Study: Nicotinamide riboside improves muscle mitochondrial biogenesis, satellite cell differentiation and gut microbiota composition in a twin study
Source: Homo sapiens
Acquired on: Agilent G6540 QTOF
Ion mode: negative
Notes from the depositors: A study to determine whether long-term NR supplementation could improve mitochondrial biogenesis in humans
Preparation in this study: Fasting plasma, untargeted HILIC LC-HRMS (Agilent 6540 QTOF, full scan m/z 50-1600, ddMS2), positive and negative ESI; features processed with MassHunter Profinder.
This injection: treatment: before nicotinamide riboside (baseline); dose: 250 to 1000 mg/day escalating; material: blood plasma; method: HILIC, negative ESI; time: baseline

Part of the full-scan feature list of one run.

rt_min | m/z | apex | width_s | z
1.06 | 506.992 | 1.3e3 | 7 | -
1.15 | 568.362 | 7.2e3 | 4 | 1
1.16 | 566.346 | 5.3e3 | 4 | -
1.16 | 524.335 | 2.5e3 | 4 | 1
1.17 | 117.019 | 2.3e3 | 3 | -
1.18 | 510.254 | 1.3e3 | 2 | -
1.19 | 564.331 | 7.6e3 | 4 | 1
1.19 | 352.992 | 1.4e3 | 9 | -
1.21 | 608.316 | 2.4e3 | 3 | 1
1.21 | 1035.661 | 1.7e3 | 2 | 1
1.21 | 530.301 | 1.6e3 | 3 | -
1.22 | 540.330 | 2.0e4 | 4 | 1
1.22 | 418.999 | 1.5e3 | 4 | -
1.23 | 612.331 | 2.4e3 | 4 | 1
1.25 | 588.330 | 4.4e3 | 4 | 1
1.26 | 568.362 | 2.9e4 | 4 | 1
1.26 | 590.345 | 2.1e3 | 4 | -
1.26 | 500.997 | 1.3e3 | 12 | -
1.27 | 1091.724 | 3.1e3 | 3 | 1
1.27 | 636.348 | 1.8e3 | 4 | 1
1.27 | 318.986 | 1.4e3 | 6 | -
1.27 | 244.991 | 1.4e3 | 11 | -
1.28 | 1089.708 | 3.2e3 | 4 | 1
1.28 | 622.999 | 1.4e3 | 29 | -
1.28 | 423.003 | 1.3e3 | 4 | -
1.29 | 566.346 | 2.5e4 | 4 | 1
1.29 | 1087.693 | 2.7e3 | 3 | 1
1.29 | 634.334 | 1.6e3 | 4 | 1
1.29 | 368.992 | 1.3e3 | 12 | -
1.29 | 484.996 | 1.3e3 | 30 | -
1.30 | 296.997 | 1.3e3 | 20 | -
1.31 | 1085.676 | 2.0e3 | 2 | 1
1.31 | 554.346 | 1.9e3 | 4 | -
1.32 | 564.330 | 2.5e4 | 4 | 1
1.32 | 1083.661 | 2.1e3 | 2 | 1
1.32 | 632.317 | 1.5e3 | 3 | -
1.33 | 1059.660 | 3.9e3 | 4 | 1
1.33 | 400.996 | 1.4e3 | 23 | -
1.34 | 396.993 | 1.5e3 | 27 | -
1.34 | 1554.992 | 1.4e3 | 3 | 1
1.35 | 540.331 | 6.8e4 | 4 | 1
1.35 | 1035.661 | 9.1e3 | 4 | 1
1.35 | 1530.994 | 3.1e3 | 3 | 1
1.35 | 480.310 | 2.8e3 | 4 | 1
1.35 | 452.997 | 1.6e3 | 28 | -
1.40 | 538.316 | 3.4e3 | 4 | 1
1.40 | 608.319 | 3.1e3 | 7 | 1
1.41 | 530.301 | 1.3e3 | 9 | -
1.42 | 584.356 | 4.6e3 | 5 | 1
1.42 | 526.350 | 2.8e3 | 3 | 1
1.43 | 570.375 | 1.5e3 | 2 | -
1.43 | 288.994 | 1.4e3 | 4 | -
1.44 | 356.996 | 1.5e3 | 37 | -
1.45 | 418.994 | 1.3e3 | 18 | -
1.46 | 512.299 | 2.7e3 | 4 | -
1.46 | 89.024 | 2.2e3 | 5 | -
1.46 | 556.324 | 1.4e3 | 3 | 1
1.47 | 244.987 | 1.7e3 | 27 | -
1.47 | 438.998 | 1.3e3 | 20 | -
1.50 | 576.249 | 2.6e3 | 4 | 1
1.50 | 440.998 | 1.7e3 | 12 | -
1.50 | 336.993 | 1.4e3 | 15 | -
1.51 | 574.251 | 2.7e3 | 4 | -
1.51 | 452.999 | 1.4e3 | 7 | -
1.54 | 464.314 | 2.5e3 | 3 | -
1.54 | 374.993 | 1.5e3 | 6 | -
1.55 | 406.993 | 1.5e3 | 15 | -
1.55 | 518.991 | 1.4e3 | 5 | -
1.56 | 324.991 | 2.1e3 | 7 | -
1.57 | 89.024 | 1.8e3 | 4 | -
1.58 | 357.056 | 7.2e3 | 4 | 1
1.58 | 243.063 | 3.4e3 | 3 | -
1.58 | 333.094 | 3.4e3 | 3 | -
1.58 | 289.068 | 2.8e3 | 3 | -
1.58 | 462.300 | 1.7e3 | 4 | -
1.59 | 294.986 | 1.7e3 | 23 | -
1.59 | 279.038 | 1.4e3 | 3 | -
1.59 | 342.987 | 1.4e3 | 13 | -
1.65 | 332.997 | 1.4e3 | 26 | -
1.66 | 436.283 | 2.4e3 | 4 | 1
1.80 | 356.999 | 1.3e3 | 4 | -
1.81 | 524.279 | 2.6e3 | 4 | 1
1.81 | 473.002 | 1.3e3 | 9 | -
1.84 | 500.278 | 3.1e3 | 4 | 1
1.87 | 480.310 | 3.1e3 | 4 | -
1.87 | 408.993 | 1.4e3 | 65 | -
1.90 | 478.294 | 2.7e3 | 5 | 1
1.90 | 368.990 | 1.4e3 | 16 | -
1.90 | 374.991 | 1.3e3 | 5 | -
1.97 | 476.278 | 4.7e3 | 4 | 1
2.02 | 452.278 | 3.0e3 | 4 | 1
2.05 | 300.991 | 1.4e3 | 6 | -
2.11 | 182.032 | 1.5e3 | 4 | -
2.13 | 382.997 | 1.3e3 | 43 | -
2.23 | 244.986 | 1.3e3 | 17 | -
2.24 | 432.995 | 1.4e3 | 51 | -
2.25 | 350.993 | 1.6e3 | 8 | -
2.37 | 368.995 | 1.3e3 | 8 | -
2.37 | 324.993 | 1.3e3 | 53 | -
2.38 | 294.986 | 1.3e3 | 64 | -
2.50 | 368.989 | 1.4e3 | 22 | -
2.51 | 209.067 | 7.1e3 | 4 | 1
2.51 | 199.038 | 2.7e3 | 4 | -
2.51 | 244.987 | 1.4e3 | 21 | -
2.52 | 374.991 | 1.3e3 | 31 | -
2.61 | 264.993 | 1.7e3 | 67 | -
2.62 | 306.997 | 1.3e3 | 36 | -
2.65 | 318.985 | 1.5e3 | 11 | -
2.75 | 350.992 | 1.4e3 | 32 | -
2.93 | 244.988 | 1.3e3 | 32 | -
2.94 | 326.991 | 1.5e3 | 24 | -
3.04 | 186.104 | 1.3e3 | 49 | -
3.05 | 276.992 | 1.4e3 | 23 | -
3.12 | 391.000 | 1.3e3 | 11 | -
3.16 | 634.726 | 1.5e3 | 5 | -
3.17 | 800.648 | 2.5e3 | 5 | -
3.17 | 884.611 | 2.1e3 | 5 | 1
3.17 | 970.572 | 1.7e3 | 5 | -
3.17 | 968.572 | 1.5e3 | 5 | 1
3.17 | 1052.532 | 1.5e3 | 4 | -
3.17 | 718.687 | 1.5e3 | 5 | -
3.18 | 464.805 | 2.6e3 | 6 | -
3.18 | 632.726 | 2.1e3 | 6 | -
3.18 | 716.688 | 2.0e3 | 5 | -
3.20 | 548.766 | 2.8e3 | 6 | -
3.20 | 802.648 | 1.6e3 | 5 | -
3.21 | 296.882 | 5.6e3 | 6 | -
3.21 | 382.841 | 1.3e3 | 6 | -
3.22 | 128.960 | 3.3e4 | 5 | 1
3.22 | 380.843 | 4.3e3 | 6 | -
3.22 | 212.921 | 2.6e3 | 6 | -
3.25 | 118.930 | 2.9e3 | 2 | -
3.25 | 120.928 | 1.3e3 | 2 | -
3.27 | 108.902 | 7.0e3 | 15 | -
3.28 | 1004.082 | 1.6e3 | 4 | -
3.28 | 112.896 | 1.3e3 | 13 | -
3.37 | 110.899 | 5.4e3 | 16 | -
3.37 | 334.995 | 1.5e3 | 6 | -
3.37 | 185.056 | 1.5e3 | 3 | -
3.38 | 1004.079 | 1.7e3 | 9 | -
3.38 | 955.973 | 1.5e3 | 15 | -
3.39 | 92.928 | 2.3e3 | 13 | -
3.39 | 1006.075 | 1.7e3 | 9 | -
3.39 | 354.987 | 1.3e3 | 9 | -
3.40 | 316.987 | 1.5e3 | 6 | -
3.40 | 418.997 | 1.5e3 | 5 | -
3.40 | 555.000 | 1.3e3 | 39 | -
3.40 | 458.992 | 1.3e3 | 33 | -
3.40 | 258.763 | 1.3e3 | 12 | -
3.41 | 258.765 | 1.4e3 | 10 | -
3.41 | 416.999 | 1.3e3 | 32 | -
3.42 | 466.996 | 1.4e3 | 31 | -
3.42 | 490.996 | 1.3e3 | 25 | -
3.42 | 1008.074 | 1.3e3 | 10 | -
3.42 | 472.997 | 1.3e3 | 25 | -
3.43 | 94.925 | 2.1e3 | 7 | -
3.43 | 134.865 | 1.8e3 | 15 | -
3.43 | 440.998 | 1.6e3 | 7 | -
3.43 | 332.697 | 1.6e3 | 12 | -
3.44 | 374.991 | 1.8e3 | 40 | -
3.48 | 326.993 | 1.4e3 | 15 | -
3.50 | 268.989 | 1.4e3 | 9 | -
3.51 | 132.868 | 1.5e3 | 17 | -
3.52 | 264.993 | 1.8e3 | 72 | -
3.52 | 296.997 | 1.3e3 | 21 | -
3.54 | 440.995 | 1.4e3 | 15 | -
3.59 | 386.991 | 1.4e3 | 18 | -
3.64 | 314.991 | 1.3e3 | 34 | -
3.67 | 294.986 | 1.3e3 | 20 | -
3.68 | 400.994 | 1.5e3 | 74 | -
3.68 | 440.997 | 1.3e3 | 21 | -
3.69 | 308.997 | 1.8e3 | 26 | -
3.69 | 318.987 | 1.7e3 | 39 | -
3.69 | 350.993 | 1.7e3 | 20 | -
3.70 | 276.993 | 1.6e3 | 45 | -
3.71 | 342.991 | 1.5e3 | 16 | -
3.72 | 358.995 | 1.6e3 | 72 | -
3.74 | 243.062 | 2.7e3 | 5 | -
3.76 | 456.993 | 1.3e3 | 25 | -
3.77 | 356.998 | 1.6e3 | 8 | -
3.78 | 432.996 | 1.4e3 | 62 | -
3.80 | 522.998 | 1.3e3 | 35 | -
3.81 | 490.998 | 1.4e3 | 12 | 1
3.83 | 552.997 | 1.4e3 | 32 | -
3.84 | 454.998 | 1.4e3 | 35 | -
3.88 | 384.995 | 1.3e3 | 58 | -
3.89 | 162.983 | 1.6e3 | 46 | -
3.90 | 356.995 | 1.4e3 | 8 | -
3.91 | 268.987 | 1.4e3 | 42 | -
3.92 | 338.990 | 1.5e3 | 7 | -
3.94 | 294.984 | 1.7e3 | 12 | -
3.95 | 360.992 | 1.3e3 | 10 | -
3.96 | 472.999 | 1.3e3 | 45 | -
3.97 | 68.996 | 3.9e3 | 66 | -
3.99 | 490.993 | 1.4e3 | 45 | -
4.04 | 226.994 | 1.3e3 | 37 | -
4.05 | 326.991 | 1.7e3 | 62 | -
4.09 | 376.993 | 1.6e3 | 7 | -
4.10 | 376.989 | 1.4e3 | 34 | -
4.14 | 374.989 | 1.6e3 | 6 | -
4.15 | 966.001 | 4.7e3 | 70 | 1
4.15 | 408.993 | 1.9e3 | 53 | -
4.15 | 605.001 | 1.4e3 | 56 | -
4.16 | 350.992 | 1.4e3 | 44 | -
4.17 | 348.993 | 1.3e3 | 15 | -
4.19 | 613.000 | 1.3e3 | 35 | -
4.20 | 276.995 | 1.3e3 | 4 | -
4.21 | 244.988 | 1.9e3 | 45 | -
4.21 | 417.000 | 1.3e3 | 20 | -
4.22 | 203.083 | 2.2e3 | 4 | -
4.22 | 334.994 | 1.5e3 | 17 | -
4.23 | 449.000 | 1.3e3 | 15 | -
4.24 | 318.995 | 1.3e3 | 4 | -
4.24 | 394.987 | 1.3e3 | 39 | -
4.28 | 144.992 | 1.6e3 | 58 | -
4.29 | 308.999 | 1.7e3 | 49 | -
4.31 | 91.004 | 8.0e3 | 73 | -
4.36 | 344.984 | 1.5e3 | 18 | -
4.37 | 194.989 | 1.9e3 | 43 | -
4.41 | 390.998 | 1.3e3 | 50 | -
4.42 | 226.996 | 1.6e3 | 7 | -
4.45 | 276.993 | 1.3e3 | 21 | -
4.46 | 128.035 | 1.2e4 | 4 | 1
4.46 | 279.060 | 2.0e3 | 4 | -
4.48 | 440.995 | 1.5e3 | 34 | -
4.52 | 294.986 | 1.6e3 | 33 | -
4.52 | 408.993 | 1.4e3 | 20 | -
4.59 | 316.948 | 1.0e4 | 7 | 1
4.59 | 180.973 | 8.0e3 | 7 | -
4.59 | 384.936 | 6.6e3 | 9 | 1
4.59 | 452.923 | 6.5e3 | 13 | 1
4.60 | 112.986 | 4.9e4 | 9 | 1
4.60 | 248.961 | 1.2e4 | 8 | 1
4.61 | 520.911 | 5.2e3 | 14 | -
4.66 | 1064.810 | 1.8e3 | 10 | -
4.66 | 928.835 | 1.8e3 | 13 | -
4.68 | 588.898 | 5.2e3 | 16 | 1
4.68 | 1200.784 | 1.3e3 | 12 | -
4.69 | 724.872 | 2.8e3 | 13 | -
4.69 | 792.860 | 2.6e3 | 13 | -
4.69 | 996.822 | 1.7e3 | 13 | -
4.69 | 1132.797 | 1.6e3 | 9 | -
4.70 | 656.885 | 3.3e3 | 15 | -
4.70 | 860.847 | 2.1e3 | 12 | -
4.72 | 1030.814 | 1.3e3 | 6 | -
4.79 | 350.989 | 1.4e3 | 11 | -
4.93 | 324.987 | 1.3e3 | 6 | -
4.94 | 167.021 | 8.3e3 | 4 | -
4.94 | 335.049 | 3.0e3 | 2 | -
4.94 | 357.029 | 1.5e3 | 2 | -
5.00 | 206.103 | 1.6e3 | 3 | -
5.01 | 418.993 | 1.4e3 | 11 | -
5.02 | 390.999 | 1.4e3 | 12 | -
5.20 | 440.998 | 1.3e3 | 24 | -
5.23 | 276.993 | 1.9e3 | 21 | -
5.24 | 268.987 | 1.7e3 | 23 | -
5.24 | 306.998 | 1.3e3 | 18 | -
5.25 | 316.041 | 1.7e3 | 3 | -
5.25 | 354.987 | 1.5e3 | 3 | -
5.26 | 360.130 | 2.0e3 | 3 | -
5.28 | 264.072 | 2.5e3 | 15 | -
5.30 | 194.989 | 2.5e3 | 26 | -
5.30 | 308.998 | 1.7e3 | 28 | -
5.31 | 105.019 | 3.5e3 | 15 | -
5.31 | 285.083 | 1.8e3 | 15 | -
5.31 | 344.986 | 1.4e3 | 15 | -
5.32 | 112.986 | 5.4e4 | 20 | -
5.32 | 89.024 | 6.3e3 | 13 | -
5.32 | 226.065 | 1.5e3 | 15 | -
5.32 | 101.024 | 1.4e3 | 13 | -
5.33 | 293.049 | 3.3e4 | 18 | 1
5.33 | 144.992 | 2.7e3 | 19 | -
5.33 | 294.985 | 1.9e3 | 25 | -
5.33 | 59.014 | 1.7e3 | 13 | -
5.34 | 119.035 | 4.4e3 | 17 | -
5.34 | 84.009 | 2.1e3 | 14 | -
5.34 | 358.995 | 1.7e3 | 30 | -
5.35 | 179.056 | 3.5e4 | 15 | 1
5.35 | 225.062 | 1.7e4 | 15 | -
5.35 | 113.025 | 2.0e3 | 13 | -
5.35 | 275.059 | 2.0e3 | 13 | -
5.35 | 325.056 | 1.5e3 | 16 | -
5.36 | 161.046 | 4.2e3 | 15 | -
5.36 | 230.987 | 1.8e3 | 21 | -
5.36 | 259.000 | 1.3e3 | 21 | -
5.37 | 162.983 | 2.1e3 | 21 | -
5.37 | 326.991 | 1.5e3 | 45 | -
5.37 | 180.989 | 1.4e3 | 24 | -
5.37 | 408.993 | 1.4e3 | 28 | -
5.37 | 376.988 | 1.4e3 | 33 | -
5.39 | 143.035 | 1.7e3 | 15 | -
5.39 | 216.036 | 1.6e3 | 17 | -
5.39 | 522.999 | 1.4e3 | 22 | -
5.40 | 450.997 | 1.4e3 | 26 | -
5.40 | 390.999 | 1.3e3 | 22 | -
5.42 | 215.033 | 1.9e4 | 19 | -
5.42 | 367.106 | 9.1e3 | 10 | 1
5.42 | 217.030 | 7.8e3 | 16 | -
5.42 | 366.109 | 2.2e3 | 8 | -
5.43 | 113.989 | 1.6e3 | 19 | -
5.44 | 244.987 | 2.4e3 | 40 | -
5.50 | 191.995 | 1.4e3 | 3 | -
5.51 | 124.007 | 6.3e3 | 3 | -
5.51 | 271.003 | 2.2e3 | 6 | -
5.62 | 180.975 | 1.6e3 | 4 | -
5.62 | 316.949 | 1.3e3 | 4 | -
5.63 | 248.961 | 3.6e3 | 9 | -
5.63 | 588.898 | 1.3e3 | 2 | -
5.75 | 440.998 | 1.4e3 | 58 | -
5.80 | 244.988 | 1.6e3 | 36 | -
5.80 | 294.986 | 1.5e3 | 23 | -
5.80 | 135.030 | 1.4e3 | 4 | -
5.94 | 118.051 | 3.5e3 | 3 | -
6.06 | 170.991 | 2.4e3 | 4 | -
6.23 | 164.038 | 1.4e3 | 3 | -
6.32 | 104.035 | 1.9e3 | 3 | -
6.33 | 244.987 | 1.7e3 | 13 | -
6.40 | 1037.021 | 5.3e3 | 6 | 1
6.40 | 690.005 | 4.0e3 | 7 | -
6.40 | 1383.030 | 1.6e3 | 6 | 1
6.41 | 343.996 | 3.5e4 | 10 | 1
6.41 | 691.012 | 7.0e3 | 9 | 1
6.41 | 291.085 | 1.3e3 | 11 | -
6.42 | 342.000 | 2.3e3 | 12 | -
6.42 | 1036.014 | 2.1e3 | 7 | -
6.43 | 689.005 | 2.1e3 | 10 | -
6.44 | 1035.017 | 1.8e3 | 8 | -
6.45 | 1059.005 | 2.0e3 | 10 | -
6.49 | 138.985 | 3.3e3 | 11 | -
6.49 | 187.942 | 1.4e3 | 22 | -
6.50 | 231.932 | 3.2e3 | 25 | 1
6.50 | 315.082 | 1.4e3 | 2 | -
6.51 | 146.046 | 1.2e4 | 3 | -
6.51 | 712.995 | 2.8e3 | 13 | 1
6.51 | 866.106 | 1.4e3 | 3 | -
6.55 | 366.988 | 1.5e3 | 20 | -
6.61 | 264.993 | 1.4e3 | 79 | -
6.70 | 215.068 | 4.3e3 | 4 | -
6.70 | 593.029 | 1.7e3 | 4 | -
6.89 | 276.992 | 1.3e3 | 15 | -
6.91 | 374.991 | 1.3e3 | 28 | -
6.94 | 154.062 | 4.5e3 | 4 | -
7.10 | 173.104 | 3.0e3 | 4 | -
7.16 | 294.985 | 1.5e3 | 20 | -
7.51 | 352.995 | 1.4e3 | 7 | -
7.52 | 276.993 | 1.3e3 | 34 | -
7.52 | 356.992 | 1.3e3 | 30 | -
7.53 | 356.997 | 1.3e3 | 32 | -
7.56 | 272.960 | 1.5e3 | 3 | -
7.57 | 158.979 | 1.9e3 | 6 | -
7.66 | 347.001 | 3.5e3 | 4 | 1
7.91 | 194.928 | 2.4e4 | 3 | -
7.92 | 96.960 | 8.7e3 | 4 | -
7.92 | 196.925 | 3.2e3 | 2 | -
7.92 | 216.910 | 2.0e3 | 4 | -
8.10 | 434.872 | 2.5e3 | 7 | -
8.11 | 304.914 | 4.3e3 | 5 | -
8.12 | 174.957 | 4.7e3 | 6 | -
8.13 | 538.831 | 1.6e3 | 6 | -
8.91 | 391.002 | 1.4e3 | 10 | -
9.26 | 264.993 | 1.6e3 | 84 | -
10.34 | 244.987 | 1.4e3 | 24 | -
10.53 | 294.984 | 1.4e3 | 28 | -
10.71 | 944.941 | 2.0e3 | 5 | -
10.77 | 994.941 | 2.1e3 | 5 | 1
10.95 | 264.991 | 1.9e3 | 8 | -
10.96 | 426.991 | 1.5e3 | 25 | -
10.98 | 466.995 | 1.3e3 | 10 | -
10.99 | 294.986 | 1.5e3 | 8 | -
11.01 | 322.994 | 1.5e3 | 10 | -
11.02 | 530.996 | 1.5e3 | 15 | -
11.02 | 432.997 | 1.4e3 | 16 | -
11.03 | 226.995 | 1.3e3 | 35 | -
11.04 | 256.986 | 1.4e3 | 8 | -
11.04 | 516.998 | 1.3e3 | 22 | -
11.06 | 244.988 | 2.7e3 | 67 | -
11.06 | 390.997 | 1.5e3 | 20 | -
11.08 | 352.992 | 1.4e3 | 18 | -
11.10 | 458.994 | 1.6e3 | 28 | -
11.10 | 454.997 | 1.5e3 | 32 | -
11.10 | 340.999 | 1.4e3 | 15 | -
11.10 | 360.993 | 1.3e3 | 28 | -
11.11 | 230.989 | 1.6e3 | 23 | -
11.12 | 440.996 | 1.5e3 | 45 | -
11.12 | 572.999 | 1.4e3 | 26 | -
11.13 | 316.990 | 1.5e3 | 17 | -
11.13 | 336.993 | 1.4e3 | 9 | -
11.13 | 537.001 | 1.3e3 | 35 | -
11.14 | 294.986 | 2.1e3 | 29 | -
11.14 | 384.993 | 1.3e3 | 28 | -
11.15 | 438.996 | 1.4e3 | 22 | -
11.15 | 420.996 | 1.3e3 | 24 | -
11.16 | 382.996 | 1.5e3 | 24 | -
11.16 | 386.992 | 1.4e3 | 26 | -
11.16 | 484.996 | 1.3e3 | 40 | -
11.18 | 406.995 | 1.5e3 | 72 | -
11.20 | 344.986 | 1.8e3 | 16 | -
11.20 | 368.988 | 1.4e3 | 4 | -
11.21 | 262.994 | 1.4e3 | 13 | -
11.21 | 306.995 | 1.3e3 | 16 | -
